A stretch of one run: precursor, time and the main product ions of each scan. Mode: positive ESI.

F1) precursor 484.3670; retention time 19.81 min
(104.101 100)|(105.085 41)|(106.096 7)|(184.112 4)|(312.248 2)|(399.243 3)|(406.129 2)|(407.814 2)|(422.291 3)|(423.337 14)|(424.363 7)|(425.283 6)|(426.216 5)|(440.969 4)|(448.237 5)|(453.416 4)|(465.428 4)|(466.389 19)|(467.337 24)

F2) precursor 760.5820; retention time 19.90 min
(184.011 29)|(265.252 2)|(281.011 5)|(281.953 3)|(283.071 3)|(285.334 3)|(309.183 3)|(329.145 3)|(353.201 2)|(429.116 2)|(431.161 4)|(503.155 3)|(504.153 5)|(505.073 4)|(547.303 11)|(575.588 4)|(606.521 3)|(657.330 3)|(684.436 2)|(699.337 5)|(700.278 5)|(701.190 3)|(702.362 3)|(725.336 4)|(733.864 2)|(742.388 12)|(743.561 100)

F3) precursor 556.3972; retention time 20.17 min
(184.093 8)|(227.257 5)|(283.337 8)|(301.177 7)|(337.939 5)|(371.248 20)|(415.333 47)|(426.338 5)|(469.355 15)|(493.234 9)|(494.299 9)|(495.434 11)|(496.286 65)|(497.365 14)|(498.387 14)|(500.169 6)|(511.675 6)|(513.178 15)|(518.268 11)|(519.522 5)|(520.396 18)|(521.295 6)|(525.704 5)|(526.490 9)|(538.328 100)|(539.416 69)|(547.262 10)|(556.389 80)

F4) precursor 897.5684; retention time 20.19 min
(453.201 11)|(460.322 59)|(482.693 14)|(550.299 11)|(583.369 100)|(613.388 11)|(614.370 99)|(642.338 12)|(679.569 13)|(710.808 25)|(712.768 15)|(743.836 13)|(805.682 12)|(807.303 13)|(810.519 41)|(812.319 19)|(813.250 14)|(836.499 100)|(837.265 17)|(838.619 17)|(839.291 13)|(841.877 12)|(843.279 19)|(854.724 42)|(875.418 12)|(879.530 60)|(880.405 27)|(888.803 14)

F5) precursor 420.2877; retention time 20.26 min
(127.030 6)|(171.037 25)|(266.235 100)|(267.154 5)|(275.104 3)|(276.111 5)|(293.150 3)|(294.249 4)|(360.079 3)|(362.095 3)|(376.192 4)|(383.907 2)|(402.228 12)|(403.246 74)

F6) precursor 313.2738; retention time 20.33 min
(85.115 9)|(123.149 8)|(129.020 15)|(148.993 14)|(157.156 9)|(169.118 10)|(183.059 50)|(193.033 100)|(201.091 27)|(205.088 55)|(207.174 8)|(211.219 11)|(221.114 9)|(229.245 10)|(234.995 12)|(239.161 29)|(241.050 7)|(253.235 47)|(257.198 33)|(263.323 8)|(267.323 9)|(271.138 11)|(272.154 11)|(277.204 14)|(281.238 33)|(283.179 6)|(295.177 75)|(296.322 24)

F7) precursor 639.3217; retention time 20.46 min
(134.107 4)|(159.079 7)|(184.073 32)|(185.077 7)|(331.130 89)|(369.183 24)|(377.091 42)|(387.192 68)|(390.952 4)|(395.329 4)|(433.153 100)|(439.742 4)|(500.079 4)|(583.263 13)|(621.314 6)

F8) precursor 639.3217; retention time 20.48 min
(187.037 4)|(331.136 8)|(369.171 4)|(377.390 5)|(387.201 25)|(397.055 6)|(415.478 5)|(433.197 100)|(449.026 5)|(481.651 5)|(502.579 5)|(507.347 4)|(521.317 5)|(554.217 6)|(557.124 4)|(561.161 5)|(562.633 4)|(578.411 9)|(579.333 9)|(580.150 5)|(581.368 6)|(583.345 51)|(595.218 4)|(597.134 11)|(598.217 5)|(603.375 5)|(621.210 23)|(622.119 4)

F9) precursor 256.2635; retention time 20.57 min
(100.075 4)|(124.053 3)|(126.155 4)|(135.155 4)|(137.123 4)|(138.858 3)|(144.116 3)|(157.099 4)|(164.207 3)|(170.105 11)|(172.120 3)|(172.917 3)|(181.148 8)|(186.211 4)|(195.139 6)|(196.157 10)|(198.106 5)|(211.985 4)|(213.988 6)|(215.005 6)|(215.926 7)|(220.203 15)|(221.263 13)|(223.265 7)|(227.148 4)|(238.240 100)|(239.146 45)|(239.950 4)

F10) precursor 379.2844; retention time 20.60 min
(107.085 8)|(109.101 9)|(119.086 9)|(121.101 17)|(123.116 10)|(131.086 6)|(133.101 10)|(135.116 7)|(147.116 9)|(157.101 7)|(161.132 9)|(163.149 5)|(171.117 10)|(175.111 6)|(175.148 18)|(177.164 12)|(185.132 12)|(189.128 11)|(189.163 19)|(191.179 6)|(203.143 8)|(203.179 30)|(245.225 18)|(259.241 22)|(269.226 41)|(287.237 100)|(305.250 6)|(379.287 51)

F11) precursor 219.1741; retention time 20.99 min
(93.095 9)|(113.147 5)|(121.082 11)|(127.112 4)|(130.102 13)|(135.057 15)|(137.042 11)|(145.144 66)|(149.032 12)|(157.150 10)|(163.008 17)|(175.170 23)|(178.133 18)|(202.224 28)|(203.156 100)|(203.952 12)

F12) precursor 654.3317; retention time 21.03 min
(503.371 4)|(504.263 11)|(595.386 3)|(598.401 6)|(622.480 3)|(636.687 12)|(637.351 100)|(638.347 2)

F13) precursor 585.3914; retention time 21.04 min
(133.086 3)|(163.112 4)|(164.115 2)|(219.174 84)|(220.177 100)|(221.180 39)

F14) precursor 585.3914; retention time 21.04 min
(219.137 90)|(220.163 100)|(221.134 43)|(372.219 2)|(436.656 3)|(456.322 3)|(511.421 4)|(512.346 4)|(525.416 3)|(529.263 4)|(549.864 3)|(556.328 2)|(567.502 24)|(568.490 52)

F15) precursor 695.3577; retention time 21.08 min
(203.896 13)|(287.242 37)|(362.825 25)|(375.407 20)|(386.125 16)|(441.348 24)|(484.593 31)|(491.508 17)|(508.395 31)|(517.243 10)|(545.795 12)|(582.171 20)|(595.015 14)|(597.700 23)|(610.440 100)|(613.219 16)|(630.191 15)|(632.962 23)|(633.714 11)|(635.297 10)|(638.427 15)|(639.049 36)|(647.433 17)|(651.190 60)|(652.313 10)|(664.095 14)|(668.024 30)|(676.709 59)

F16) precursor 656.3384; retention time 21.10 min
(453.327 2)|(467.350 3)|(478.189 2)|(533.442 2)|(536.443 2)|(553.786 2)|(583.156 3)|(584.296 3)|(592.447 2)|(593.330 2)|(612.344 4)|(614.370 3)|(638.442 19)|(639.339 100)|(640.213 5)

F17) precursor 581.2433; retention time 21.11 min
(147.117 3)|(219.175 1)|(239.047 4)|(295.110 2)|(337.024 16)|(338.028 1)|(393.087 30)|(394.091 4)|(469.119 13)|(470.122 2)|(525.181 71)|(526.184 16)|(581.244 100)

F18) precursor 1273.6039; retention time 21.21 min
(469.271 2)|(525.290 15)|(581.250 38)|(637.333 100)|(638.011 5)

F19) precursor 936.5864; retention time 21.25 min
(299.134 30)|(385.732 6)|(520.129 28)|(659.429 31)|(695.613 65)|(838.926 23)|(851.767 32)|(867.476 6)|(874.560 36)|(879.125 17)|(881.398 100)|(898.106 25)|(918.194 71)|(918.947 22)|(919.838 57)|(920.938 39)

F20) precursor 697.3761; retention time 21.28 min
(393.089 3)|(413.029 2)|(525.184 7)|(526.163 2)|(581.242 100)|(582.234 3)|(637.304 89)|(659.288 15)|(660.279 3)

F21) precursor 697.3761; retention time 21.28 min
(511.865 2)|(512.558 2)|(513.451 6)|(524.487 6)|(552.384 4)|(554.874 10)|(594.395 15)|(599.635 21)|(636.806 5)|(637.679 23)|(639.318 9)|(640.178 4)|(641.283 16)|(654.139 13)|(659.464 28)|(661.656 5)|(670.826 4)|(679.057 3)|(681.294 5)|(682.395 3)|(683.043 8)|(697.368 100)

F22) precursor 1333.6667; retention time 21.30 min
(586.279 18)|(659.439 28)|(697.318 15)|(739.401 3)|(1015.370 100)|(1055.471 5)|(1059.751 16)|(1105.256 18)|(1115.075 26)|(1155.037 8)|(1164.488 24)|(1198.415 9)|(1233.740 14)|(1241.686 39)|(1253.434 22)|(1269.094 62)|(1272.576 32)|(1275.666 29)|(1286.247 7)|(1295.557 31)|(1314.927 5)|(1324.084 73)

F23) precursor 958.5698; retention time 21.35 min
(318.936 16)|(369.299 9)|(613.633 20)|(636.336 11)|(659.362 100)|(660.197 24)|(675.377 12)|(696.918 8)|(701.214 20)|(741.250 9)|(770.556 30)|(817.714 31)|(835.009 11)|(843.573 8)|(849.972 19)|(856.325 10)|(861.275 21)|(864.336 20)|(871.526 9)|(874.590 9)|(887.635 12)|(899.277 22)|(912.815 11)|(926.197 13)|(928.775 11)|(930.857 17)|(937.265 45)|(940.340 57)

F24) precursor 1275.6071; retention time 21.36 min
(395.182 10)|(525.215 10)|(526.323 13)|(581.347 9)|(582.339 17)|(583.230 10)|(637.434 49)|(638.482 100)|(639.438 43)|(728.397 11)|(735.653 3)|(909.326 3)|(1057.241 5)|(1233.781 3)|(1242.321 6)|(1258.017 8)|(1259.495 4)

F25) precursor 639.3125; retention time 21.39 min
(337.023 3)|(338.026 3)|(339.029 3)|(393.086 5)|(394.090 8)|(395.092 7)|(470.121 2)|(471.124 3)|(525.177 3)|(526.183 14)|(527.186 32)|(582.246 20)|(583.248 100)|(639.311 15)

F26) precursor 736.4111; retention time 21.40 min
(100.112 100)

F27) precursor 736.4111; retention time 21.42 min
(437.454 3)|(531.341 3)|(607.270 7)|(625.071 4)|(645.491 4)|(646.312 8)|(656.469 5)|(658.239 10)|(659.517 4)|(663.282 25)|(664.179 3)|(681.308 27)|(682.140 3)|(685.166 3)|(691.731 3)|(694.327 5)|(699.257 3)|(700.262 6)|(701.326 12)|(705.784 5)|(706.724 6)|(707.365 4)|(711.883 3)|(714.118 3)|(718.405 11)|(719.242 100)|(720.475 3)|(728.290 3)

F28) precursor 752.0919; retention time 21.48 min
(299.155 12)|(327.285 16)|(328.113 19)|(373.042 8)|(402.760 5)|(468.142 7)|(533.460 8)|(621.375 16)|(630.296 33)|(637.374 7)|(647.536 13)|(653.662 8)|(654.484 9)|(659.281 21)|(692.469 14)|(693.338 100)|(694.980 13)|(696.242 28)|(697.212 68)|(711.475 8)|(715.715 7)|(727.468 11)|(733.115 27)|(734.146 16)|(735.099 35)|(736.060 8)|(741.094 10)|(748.579 9)

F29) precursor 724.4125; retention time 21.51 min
(309.814 5)|(327.089 5)|(351.178 5)|(383.372 8)|(464.366 2)|(503.160 1)|(509.801 1)|(534.045 17)|(605.689 8)|(627.208 2)|(637.451 3)|(640.454 3)|(650.319 1)|(654.709 12)|(683.867 12)|(696.218 6)|(697.631 3)|(701.052 6)|(703.732 4)|(706.486 5)|(707.327 3)|(714.794 8)|(724.422 100)

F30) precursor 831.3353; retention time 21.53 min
(128.122 7)|(130.952 4)|(131.159 5)|(184.073 100)|(185.077 12)|(215.994 5)|(235.862 5)|(376.819 4)|(422.067 5)|(438.093 5)|(469.102 6)|(525.162 8)|(569.917 5)|(581.233 9)|(659.282 17)|(715.965 5)

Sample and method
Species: Homo sapiens
Mass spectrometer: LTQ Orbitrap Velos
Method: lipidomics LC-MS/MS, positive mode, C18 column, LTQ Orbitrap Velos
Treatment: pandemic H1N1 influenza virus (Cal04)
Extract: MPLEx chloroform/methanol, organic phase (lipids)
Strain: Calu-3
Material: cultured lung cells, lipid extract
Time: 7 h
Project: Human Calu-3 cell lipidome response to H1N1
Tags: omics, lipidomics, H7N9
